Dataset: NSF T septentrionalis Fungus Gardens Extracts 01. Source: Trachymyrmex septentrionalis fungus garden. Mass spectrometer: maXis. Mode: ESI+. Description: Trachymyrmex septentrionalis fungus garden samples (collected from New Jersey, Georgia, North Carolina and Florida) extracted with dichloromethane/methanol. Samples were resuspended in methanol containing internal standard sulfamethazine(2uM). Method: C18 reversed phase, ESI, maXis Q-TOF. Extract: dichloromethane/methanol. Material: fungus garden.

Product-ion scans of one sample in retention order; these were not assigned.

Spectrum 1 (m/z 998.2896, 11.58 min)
# mz,Relative intensity
299.0620,247
355.0712,999
356.0868,219
359.0217,269
371.0991,685
429.0815,420
684.0080,194
867.6732,212
995.7313,378
996.7277,370

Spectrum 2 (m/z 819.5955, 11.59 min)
# mz,Relative intensity
497.5856,34
662.5381,38
671.5017,35
707.4627,46
758.5771,45
759.5942,43
816.7015,58
817.5794,345
817.7170,44
819.5909,999

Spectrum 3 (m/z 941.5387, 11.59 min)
# mz,Relative intensity
367.0952,353
557.2131,497
558.2297,518
644.2567,553
645.2576,382
923.5245,579
937.7396,528
938.7208,470
939.7562,480
941.5396,999

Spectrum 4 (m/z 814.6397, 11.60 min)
# mz,Relative intensity
221.0810,447
249.0755,521
267.0880,605
293.0627,392
295.0794,901
295.1508,476
313.0929,999
351.1428,552
671.5236,490
758.5915,691

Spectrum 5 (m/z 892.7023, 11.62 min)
# mz,Relative intensity
317.2087,117
533.2639,115
594.2743,287
595.2792,162
611.2776,130
611.4648,111
870.5522,149
888.5728,404
889.5756,344
892.7081,999

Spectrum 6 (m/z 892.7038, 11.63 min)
# mz,Relative intensity
534.2497,161
535.2568,161
593.2689,231
594.2697,298
611.2779,173
888.5708,932
889.5757,727
890.6014,229
890.6670,161
892.7081,999

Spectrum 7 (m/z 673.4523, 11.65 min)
# mz,Relative intensity
303.2270,106
319.1109,111
372.2341,99
397.1577,206
615.4960,999
616.5079,217
669.9399,110
670.3964,102
671.3628,102
671.5459,173

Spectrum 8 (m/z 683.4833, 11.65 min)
# mz,Relative intensity
252.2706,92
264.2701,78
282.2892,80
495.2737,120
525.3470,78
551.3251,128
607.3898,108
608.3950,155
615.4955,999
616.5032,392

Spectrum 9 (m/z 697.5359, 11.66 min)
# mz,Relative intensity
172.9873,109
228.1080,72
239.1773,78
419.3072,211
476.4582,100
575.5007,103
597.4751,115
641.5314,77
693.6064,76
697.5361,999

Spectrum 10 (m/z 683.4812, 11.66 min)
# mz,Relative intensity
282.2842,117
313.2730,68
384.3789,73
409.2856,62
615.4957,999
616.5005,204
617.4972,66
666.6382,101
680.6868,94
681.4529,66

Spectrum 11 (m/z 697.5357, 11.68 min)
# mz,Relative intensity
373.2354,91
419.3110,140
536.9483,131
575.5023,219
597.4864,119
637.5273,151
641.5128,266
678.6070,131
679.6085,112
697.5389,999

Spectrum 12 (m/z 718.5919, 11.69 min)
# mz,Relative intensity
175.1323,106
267.1921,75
282.2773,84
307.1447,82
460.3684,229
464.3515,99
579.3597,86
716.5687,112
716.7070,121
718.5850,999
